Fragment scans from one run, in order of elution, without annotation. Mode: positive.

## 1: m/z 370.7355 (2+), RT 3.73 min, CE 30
strong (>30%): 89.0597 133.0859
medium (5-30%): 80.0544 87.0441 102.0675 124.0807 177.1125
weak (<5%): 146.0938 155.0990

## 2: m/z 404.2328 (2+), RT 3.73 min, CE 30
strong (>30%): 87.0441 89.0597 133.0859
medium (5-30%): 99.0441 100.0522 111.0441 122.0651 129.0543 144.0781 155.0702 166.0910 177.1124
weak (<5%): 131.0704

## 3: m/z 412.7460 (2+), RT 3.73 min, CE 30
strong (>30%): 87.0441 89.0597 133.0859
medium (5-30%): 99.0441 111.0441 122.0650 129.0545 131.0702 144.0782 155.0703 173.0811 177.1120
weak (<5%): 100.0525 166.0910

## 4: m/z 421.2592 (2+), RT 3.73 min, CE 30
strong (>30%): 89.0597 133.0859
medium (5-30%): 99.0440 111.0441 122.0650 129.0548 131.0702 144.0781 155.0703 166.0911 175.0966 177.1121
weak (<5%): 173.0810 219.1227

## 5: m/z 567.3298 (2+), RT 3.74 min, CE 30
strong (>30%): 133.0859
medium (5-30%): 131.0700 137.0600 155.0702 177.1120 195.1223 199.0963 239.1500 287.1493
weak (<5%): 151.0964 243.1225

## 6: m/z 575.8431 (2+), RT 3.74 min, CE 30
strong (>30%): 133.0860
medium (5-30%): 131.0701 137.0598 151.0962 155.0703 175.0969 177.1121 195.1225 199.0965 239.1483 243.1223 283.1754 287.1492
weak (<5%): 134.0894

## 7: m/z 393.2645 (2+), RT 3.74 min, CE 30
strong (>30%): 89.0597 133.0859
medium (5-30%): 87.0441 102.0675 177.1122 609.3093
weak (<5%): 124.0809 653.3328

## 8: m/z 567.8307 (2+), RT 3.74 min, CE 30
strong (>30%): 133.0859
medium (5-30%): 131.0704 134.0887 137.0596 155.0703 177.1122 195.1226 199.0967 239.1481
weak (<5%): 243.1216 287.1514

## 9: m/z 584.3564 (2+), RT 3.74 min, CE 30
strong (>30%): 133.0859
medium (5-30%): 131.0703 137.0600 155.0703 175.0963 177.1122 195.1230 199.0966 239.1488 243.1229 287.1490
weak (<5%): 151.0968 283.1747 327.2016

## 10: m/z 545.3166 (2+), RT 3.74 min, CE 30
strong (>30%): 133.0859
medium (5-30%): 131.0706 134.0896 137.0594 155.0697 177.1120 195.1222 199.0965
weak (<5%): 175.0960 239.1490

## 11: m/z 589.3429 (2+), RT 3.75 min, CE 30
strong (>30%): 133.0859
medium (5-30%): 131.0706 137.0597 155.0702 175.0963 177.1121 195.1226 199.0957 243.1228 287.1491
weak (<5%): 151.0967 239.1491 331.1763

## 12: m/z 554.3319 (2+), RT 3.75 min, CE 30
strong (>30%): 133.0860
medium (5-30%): 131.0706 134.0898 151.0968 155.0703 175.0966 177.1123 195.1218 229.1550 239.1485 283.1751 326.2078 327.2079
weak (<5%): 137.0597

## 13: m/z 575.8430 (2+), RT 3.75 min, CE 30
strong (>30%): 133.0860
medium (5-30%): 131.0701 134.0892 137.0595 155.0705 177.1122 195.1222 239.1483 243.1223
weak (<5%): 175.0966 283.1751

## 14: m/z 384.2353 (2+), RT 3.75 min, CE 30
strong (>30%): 89.0597 133.0859
medium (5-30%): 87.0441 102.0675 124.0807 177.1121

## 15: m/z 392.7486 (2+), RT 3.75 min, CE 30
strong (>30%): 89.0597 133.0859
medium (5-30%): 87.0441 102.0675 124.0807 177.1122
weak (<5%): 146.0938

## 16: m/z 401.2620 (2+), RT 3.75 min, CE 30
strong (>30%): 89.0597 133.0859
medium (5-30%): 87.0441 102.0675 124.0807 146.0938 155.0987 177.1121
weak (<5%): 90.0630

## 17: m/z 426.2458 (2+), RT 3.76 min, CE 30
strong (>30%): 99.0441 133.0859
medium (5-30%): 100.0520 102.0676 111.0440 113.0598 122.0650 129.0546 131.0702 144.0780 155.0703 166.0911 173.0803 177.1123

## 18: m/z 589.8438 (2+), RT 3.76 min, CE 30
strong (>30%): 133.0859
medium (5-30%): 131.0701 134.0891 137.0597 155.0706 177.1120 195.1226 239.1482
weak (<5%): 243.1226 287.1496

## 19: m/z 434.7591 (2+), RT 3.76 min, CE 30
strong (>30%): 99.0440 133.0860
medium (5-30%): 100.0524 111.0440 122.0651 125.0600 129.0546 131.0701 144.0783 155.0703 166.0912 173.0810 175.0961 177.1120

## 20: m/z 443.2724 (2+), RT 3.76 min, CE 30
strong (>30%): 133.0860
medium (5-30%): 99.0441 111.0441 122.0650 129.0548 131.0703 144.0782 155.0703 166.0912 173.0815 175.0969 177.1121 219.1229
weak (<5%): 199.0965

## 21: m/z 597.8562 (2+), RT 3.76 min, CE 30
strong (>30%): 133.0860
medium (5-30%): 131.0702 137.0596 155.0703 177.1122 195.1227 199.0966 239.1493 243.1233 283.1753
weak (<5%): 175.0965 287.1486

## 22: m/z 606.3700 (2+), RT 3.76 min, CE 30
strong (>30%): 133.0859
medium (5-30%): 131.0703 137.0598 155.0702 177.1122 195.1219 199.0970 239.1490 243.1225
weak (<5%): 134.0898 175.0970 283.1748 287.1492

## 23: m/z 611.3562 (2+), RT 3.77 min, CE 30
strong (>30%): 133.0860
medium (5-30%): 131.0707 137.0596 155.0705 177.1122 195.1225 199.0970
weak (<5%): 239.1489

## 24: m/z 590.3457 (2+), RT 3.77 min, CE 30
strong (>30%): 133.0860
medium (5-30%): 131.0706 134.0895 137.0600 155.0704 177.1122
weak (<5%): 195.1233 239.1495

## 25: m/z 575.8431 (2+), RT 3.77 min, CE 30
strong (>30%): 133.0860
medium (5-30%): 131.0707 134.0894 137.0597 155.0703 177.1124 195.1228 239.1490
weak (<5%): 151.0971 199.0970 283.1758

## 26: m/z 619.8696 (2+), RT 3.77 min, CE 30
strong (>30%): 133.0860
medium (5-30%): 131.0704 137.0596 155.0705 177.1121 195.1230 199.0967 239.1495 283.1756
weak (<5%): 175.0967 243.1234 287.1494 331.1754

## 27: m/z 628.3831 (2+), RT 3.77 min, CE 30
strong (>30%): 133.0860
medium (5-30%): 131.0703 137.0598 155.0699 177.1121 195.1228 199.0964 239.1489 243.1227 283.1758 327.2030
weak (<5%): 151.0963 175.0966 287.1488

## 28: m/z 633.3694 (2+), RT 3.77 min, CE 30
strong (>30%): 133.0860
medium (5-30%): 137.0596 155.0702 177.1123 199.0963 239.1497
weak (<5%): 175.0968 195.1230 331.1761

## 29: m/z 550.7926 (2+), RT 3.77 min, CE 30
strong (>30%): 230.1136 337.2237
medium (5-30%): 133.0609 136.0758 155.0816 183.1492 213.0871 217.1336 235.1442 245.1289 252.1342 263.1399 365.2193 581.3444

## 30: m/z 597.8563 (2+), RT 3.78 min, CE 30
strong (>30%): 133.0861
medium (5-30%): 131.0705 134.0894 137.0601 155.0706 177.1121 195.1232 239.1494 283.1753
weak (<5%): 151.0973

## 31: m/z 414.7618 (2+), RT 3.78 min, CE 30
strong (>30%): 89.0597 133.0860
medium (5-30%): 87.0441 102.0675 124.0806 155.0990 177.1123
weak (<5%): 146.0938

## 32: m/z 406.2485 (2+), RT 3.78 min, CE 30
strong (>30%): 89.0597 133.0860
medium (5-30%): 87.0441 102.0676 124.0807 177.1123
weak (<5%): 146.0942

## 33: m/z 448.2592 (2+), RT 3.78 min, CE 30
strong (>30%): 99.0441 133.0860
medium (5-30%): 100.0523 111.0442 113.0598 122.0652 125.0600 129.0543 131.0703 144.0782 155.0703 166.0914 173.0815 177.1120

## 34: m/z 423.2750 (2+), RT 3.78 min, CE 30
strong (>30%): 89.0597 133.0860
medium (5-30%): 102.0676 124.0807 155.0990 177.1122
weak (<5%): 146.0941

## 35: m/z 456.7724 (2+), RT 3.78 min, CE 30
strong (>30%): 133.0860
medium (5-30%): 99.0441 111.0442 122.0651 129.0548 131.0702 144.0782 155.0704 166.0915 173.0809 175.0967 177.1122
weak (<5%): 113.0598 134.0897

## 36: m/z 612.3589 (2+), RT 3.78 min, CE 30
strong (>30%): 133.0860
medium (5-30%): 131.0704 134.0892 137.0603 155.0706 177.1123 195.1236
weak (<5%): 175.0966 239.1494 287.1491

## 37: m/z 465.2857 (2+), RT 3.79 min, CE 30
strong (>30%): 133.0860
medium (5-30%): 99.0441 111.0439 113.0593 122.0648 129.0543 131.0703 144.0780 155.0701 166.0909 173.0800 175.0971 177.1120 199.0961

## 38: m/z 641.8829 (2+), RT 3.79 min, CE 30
strong (>30%): 137.0601 155.0705 177.1122 195.1224 239.1492
medium (5-30%): 134.0898 151.0966 175.0967 199.0961 243.1221 283.1761 287.1495 327.2031 331.1758

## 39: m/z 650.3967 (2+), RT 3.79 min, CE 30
strong (>30%): 155.0706 177.1121 239.1495
medium (5-30%): 137.0597 151.0970 175.0962 195.1229 199.0967 221.1385 243.1216 283.1748 287.1488 327.2019 331.1747

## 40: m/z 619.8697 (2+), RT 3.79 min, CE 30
strong (>30%): 133.0860
medium (5-30%): 131.0698 134.0888 137.0600 155.0704 177.1122 195.1226 239.1494
weak (<5%): 175.0965 199.0967 243.1234 283.1751

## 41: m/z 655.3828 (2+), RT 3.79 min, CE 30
strong (>30%): 137.0598 155.0699 177.1120
medium (5-30%): 139.0755 157.0862 175.0964 195.1236 199.0965 221.1384 239.1493 243.1228 287.1490 331.1739 375.1998

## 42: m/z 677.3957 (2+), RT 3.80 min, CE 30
strong (>30%): 155.0703 177.1123
medium (5-30%): 151.0968 175.0969 195.1230 199.0970 226.9240 239.1493 243.1235 287.1487 327.2029 331.1758 375.2029 419.2274

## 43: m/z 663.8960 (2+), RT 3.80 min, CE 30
strong (>30%): 155.0705 177.1121 239.1485
medium (5-30%): 151.0967 175.0972 195.1228 199.0962 243.1226 283.1751 287.1487 302.1490 327.2020 331.1763 375.2003

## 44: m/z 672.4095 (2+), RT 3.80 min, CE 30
strong (>30%): 177.1122
medium (5-30%): 151.0967 155.0700 157.0864 175.0967 195.1227 199.0964 221.1378 239.1487 243.1224 283.1761 287.1486 327.2013 331.1747

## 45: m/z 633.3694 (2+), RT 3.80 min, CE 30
strong (>30%): 133.0860
medium (5-30%): 134.0895 137.0592 155.0704 177.1121
weak (<5%): 178.1161 195.1230

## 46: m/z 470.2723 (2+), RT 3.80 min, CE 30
strong (>30%): 99.0441 133.0859
medium (5-30%): 100.0521 111.0441 113.0598 122.0650 129.0545 131.0702 144.0783 155.0701 173.0805 177.1120
weak (<5%): 102.0679 166.0917

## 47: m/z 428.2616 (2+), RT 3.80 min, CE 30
strong (>30%): 102.0675 133.0860
medium (5-30%): 124.0807 131.0701 146.0935 155.0992 177.1119

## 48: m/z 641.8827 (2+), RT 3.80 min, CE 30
strong (>30%): 137.0599 155.0700 175.0968 177.1122 239.1487 283.1756
medium (5-30%): 134.0898 178.1155 195.1236 199.0963 243.1235 287.1494 331.1754 371.2285

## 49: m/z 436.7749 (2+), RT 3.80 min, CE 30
strong (>30%): 133.0860
medium (5-30%): 102.0676 124.0806 131.0706 146.0940 155.0992 177.1123

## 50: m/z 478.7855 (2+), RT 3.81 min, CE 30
strong (>30%): 133.0860
medium (5-30%): 111.0441 122.0652 129.0547 131.0705 144.0782 155.0703 166.0914 173.0810 175.0967 177.1125
weak (<5%): 102.0678 113.0599 134.0899

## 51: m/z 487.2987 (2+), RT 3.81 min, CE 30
strong (>30%): 133.0860
medium (5-30%): 111.0443 113.0594 122.0650 129.0550 131.0702 144.0782 155.0704 166.0914 173.0809 175.0960 177.1121
weak (<5%): 219.1231 221.1378

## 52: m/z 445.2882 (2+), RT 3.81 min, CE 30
strong (>30%): 133.0860 177.1122
medium (5-30%): 102.0676 124.0806 131.0704 146.0939 155.0990
weak (<5%): 134.0896 199.1259 221.1392

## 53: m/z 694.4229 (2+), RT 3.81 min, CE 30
strong (>30%): 155.0703 177.1123 239.1489 283.1750
medium (5-30%): 157.0861 175.0963 195.1227 199.0967 221.1386 243.1226 287.1494 327.2005 331.1751 375.2028

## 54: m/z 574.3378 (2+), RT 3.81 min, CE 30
strong (>30%): 133.0860
medium (5-30%): 131.0704 137.0596 151.0966 155.0700 177.1121 195.1234 199.0964 215.1393 239.1490
weak (<5%): 134.0893 175.0967 287.1494

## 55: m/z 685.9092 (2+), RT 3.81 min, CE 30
strong (>30%): 155.0702 177.1121
medium (5-30%): 151.0968 157.0863 175.0964 195.1226 199.0962 239.1490 243.1226 283.1746 287.1497 327.2011 331.1751 371.2295

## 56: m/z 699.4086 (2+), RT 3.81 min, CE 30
strong (>30%): 155.0708 177.1124
medium (5-30%): 157.0866 175.0964 181.0853 195.1224 199.0967 239.1496 243.1232 283.1761 287.1482 331.1746 375.2028 419.2277

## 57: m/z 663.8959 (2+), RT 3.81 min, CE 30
strong (>30%): 177.1122
medium (5-30%): 155.0704 175.0969 178.1161 195.1230 199.0964 221.1383 226.9321 239.1492 243.1227 283.1753 327.2013 371.2269 375.2027

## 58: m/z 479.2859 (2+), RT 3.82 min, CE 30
strong (>30%): 133.0860
medium (5-30%): 111.0444 113.0599 122.0653 125.0599 129.0548 131.0707 144.0782 155.0703 166.0914 177.1123
weak (<5%): 137.0596 173.0811 199.0961

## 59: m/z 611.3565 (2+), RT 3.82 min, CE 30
strong (>30%): 133.0860
medium (5-30%): 131.0698 134.0894 137.0600 155.0698 177.1124 195.1232
weak (<5%): 157.0869 226.9387

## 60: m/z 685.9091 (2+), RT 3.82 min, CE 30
strong (>30%): 155.0703 177.1123
medium (5-30%): 157.0865 175.0969 178.1166 195.1219 199.0974 239.1476 243.1238 283.1766 287.1502 327.2000 331.1755 371.2294

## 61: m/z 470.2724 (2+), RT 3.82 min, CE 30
strong (>30%): 99.0441 133.0859
medium (5-30%): 102.0674 111.0441 113.0597 122.0652 125.0597 129.0544 131.0703 134.0895 144.0777 155.0702 166.0911 177.1122

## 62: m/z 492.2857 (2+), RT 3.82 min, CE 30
strong (>30%): 133.0860
medium (5-30%): 111.0442 113.0597 122.0651 125.0602 129.0547 131.0706 144.0781 155.0704 166.0918 177.1121
weak (<5%): 124.0807 134.0898 173.0815

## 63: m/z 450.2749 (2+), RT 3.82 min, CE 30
strong (>30%): 102.0676 133.0860
medium (5-30%): 124.0807 131.0702 146.0941 155.0986 177.1124

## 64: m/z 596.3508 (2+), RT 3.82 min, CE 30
strong (>30%): 133.0860
medium (5-30%): 131.0702 134.0896 137.0601 155.0704 175.0964 177.1122 195.1223
weak (<5%): 151.0967 199.0964 239.1499 243.1230 287.1505

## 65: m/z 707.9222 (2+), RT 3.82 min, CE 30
strong (>30%): 155.0706 177.1123
medium (5-30%): 157.0863 175.0974 195.1233 199.0962 221.1384 239.1487 243.1230 283.1753 287.1491 327.2003 331.1739 375.2021

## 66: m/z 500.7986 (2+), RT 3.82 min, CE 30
strong (>30%): 133.0860
medium (5-30%): 111.0442 113.0597 122.0652 129.0547 131.0704 144.0782 155.0703 166.0917 173.0810 175.0966 177.1122
weak (<5%): 125.0599 134.0898

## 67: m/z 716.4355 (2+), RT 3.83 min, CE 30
strong (>30%): 155.0703 177.1123
medium (5-30%): 175.0963 195.1220 199.0967 221.1384 239.1489 243.1236 283.1747 287.1509 327.2020 331.1735 371.2268 375.2012

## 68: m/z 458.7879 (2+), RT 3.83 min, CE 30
strong (>30%): 133.0860
medium (5-30%): 102.0676 124.0807 146.0938 155.0993 177.1124
weak (<5%): 134.0894

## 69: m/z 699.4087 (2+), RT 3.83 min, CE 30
strong (>30%): 155.0707 177.1123
medium (5-30%): 157.0862 175.0966 178.1162 195.1234 199.0968 221.1390 226.9241 239.1479 243.1235 287.1476 331.1749 375.2015

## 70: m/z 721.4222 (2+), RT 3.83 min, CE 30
strong (>30%): 155.0704 177.1122
medium (5-30%): 157.0858 175.0963 195.1234 199.0973 221.1385 239.1487 243.1221 283.1750 287.1487 331.1752 375.2014 419.2276

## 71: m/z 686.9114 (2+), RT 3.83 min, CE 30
strong (>30%): 177.1123
medium (5-30%): 151.0967 155.0706 157.0865 175.0966 178.1160 195.1230 199.0964 239.1478 243.1229 283.1753 287.1488 327.2022 371.2283

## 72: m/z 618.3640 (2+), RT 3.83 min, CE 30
strong (>30%): 133.0860
medium (5-30%): 131.0704 137.0597 155.0703 177.1122 195.1226 199.0960 243.1236
weak (<5%): 151.0968 175.0965 239.1488

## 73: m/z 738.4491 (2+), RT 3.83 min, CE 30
strong (>30%): 155.0703 177.1122
medium (5-30%): 175.0969 195.1234 199.0966 221.1380 239.1493 243.1227 283.1764 287.1499 327.2032 331.1760 371.2272 375.2004

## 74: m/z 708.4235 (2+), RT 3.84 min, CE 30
strong (>30%): 155.0701 177.1123
medium (5-30%): 151.0965 175.0968 195.1226 199.0963 221.1383 226.9381 239.1503 283.1762 287.1478 327.2020 331.1744 371.2274

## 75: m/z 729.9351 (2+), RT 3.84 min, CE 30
strong (>30%): 155.0704 177.1122
medium (5-30%): 157.0865 175.0973 195.1230 199.0967 221.1382 239.1490 243.1233 283.1755 287.1469 327.2010 331.1745 375.2002

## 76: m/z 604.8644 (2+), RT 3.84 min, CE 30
strong (>30%): 133.0860
medium (5-30%): 131.0704 137.0601 155.0702 177.1121 195.1227 239.1489
weak (<5%): 151.0970 175.0966 199.0967 283.1756

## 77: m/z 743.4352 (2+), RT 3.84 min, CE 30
strong (>30%): 155.0702 177.1120
medium (5-30%): 157.0858 175.0969 195.1223 199.0964 239.1483 243.1228 283.1748 287.1489 327.2020 331.1766 375.2002 419.2286

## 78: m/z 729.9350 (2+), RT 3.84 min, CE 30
strong (>30%): 155.0700 177.1123
medium (5-30%): 151.0972 175.0973 195.1220 199.0964 221.1382 239.1496 243.1235 283.1733 287.1490 327.2028 331.1736 371.2278

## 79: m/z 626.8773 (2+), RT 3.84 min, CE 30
strong (>30%): 133.0860
medium (5-30%): 131.0707 137.0597 151.0967 155.0700 177.1123 195.1224 199.0968 239.1496 283.1763
weak (<5%): 134.0893 175.0967

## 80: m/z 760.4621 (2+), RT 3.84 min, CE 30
strong (>30%): 177.1122
medium (5-30%): 155.0700 157.0867 175.0964 195.1226 199.0967 221.1391 239.1485 243.1235 283.1756 287.1490 327.2027 371.2289 419.2274

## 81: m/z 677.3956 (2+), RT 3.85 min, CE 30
strong (>30%): 155.0706 177.1120
medium (5-30%): 151.0975 175.0965 178.1158 195.1228 199.0974 221.1391 226.9291 239.1490 243.1226 244.1277 283.1748 327.2003

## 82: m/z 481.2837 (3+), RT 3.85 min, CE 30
strong (>30%): 177.1123
medium (5-30%): 151.0972 155.0709 155.0996 175.0966 181.0856 195.1228 221.1388 226.9389 239.1494 243.1230 283.1755 327.2002 426.4649

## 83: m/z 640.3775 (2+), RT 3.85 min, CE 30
strong (>30%): 133.0860
medium (5-30%): 137.0599 155.0704 177.1124 195.1224 199.0966
weak (<5%): 175.0966 239.1489

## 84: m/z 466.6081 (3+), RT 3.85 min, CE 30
strong (>30%): 177.1121
medium (5-30%): 146.0940 151.0964 155.0706 155.0991 157.0866 175.0962 195.1230 199.0970 221.1376 239.1497 243.1236 263.1393 283.1763

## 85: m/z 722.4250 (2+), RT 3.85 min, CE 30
strong (>30%): 155.0708 177.1121
medium (5-30%): 151.0961 153.0539 175.0969 178.1164 195.1235 199.0970 239.1496 243.1234 283.1779 287.1478 419.2288 463.2570

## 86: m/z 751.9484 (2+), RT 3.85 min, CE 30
strong (>30%): 155.0704 177.1122
medium (5-30%): 157.0858 175.0965 195.1224 199.0969 226.9326 239.1486 243.1234 283.1747 287.1493 327.2012 331.1761 371.2271

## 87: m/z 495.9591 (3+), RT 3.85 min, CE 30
strong (>30%): 177.1123
medium (5-30%): 151.0967 155.0706 155.0987 157.0863 175.0969 181.0846 195.1234 199.0968 221.1384 239.1485 243.1238 283.1749 287.1496

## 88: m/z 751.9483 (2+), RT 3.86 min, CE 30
strong (>30%): 177.1122
medium (5-30%): 151.0967 155.0707 157.0859 175.0960 195.1228 199.0972 221.1390 239.1499 243.1234 283.1761 287.1508 327.2018 375.2033

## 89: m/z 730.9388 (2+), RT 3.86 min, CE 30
strong (>30%): 177.1122
medium (5-30%): 155.0700 157.0867 175.0973 178.1160 195.1229 221.1375 226.9256 239.1496 243.1233 283.1752 287.1490 327.2007 331.1751

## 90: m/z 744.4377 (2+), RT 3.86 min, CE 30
strong (>30%): 177.1122
medium (5-30%): 153.0549 155.0704 157.0862 175.0968 178.1156 181.0870 195.1227 199.0960 226.9425 239.1488 283.1755 287.1491 327.1991

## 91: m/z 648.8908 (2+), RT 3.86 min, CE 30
strong (>30%): 137.0594 155.0704 177.1122 195.1228 239.1493
medium (5-30%): 151.0970 157.0866 175.0971 199.0972 221.1388 243.1218 283.1763 287.1491 327.2019

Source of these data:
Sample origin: Lacticaseibacillus casei
Instrument: Thermo Orbitrap Exploris 120
Run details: genotype: wild type; material: bacterial cells; dose: 1.5 mM; time: 2 hours; method: positive ion mode, reversed phase; medium: MRS; treatment: hydrogen peroxide oxidative stress
Project: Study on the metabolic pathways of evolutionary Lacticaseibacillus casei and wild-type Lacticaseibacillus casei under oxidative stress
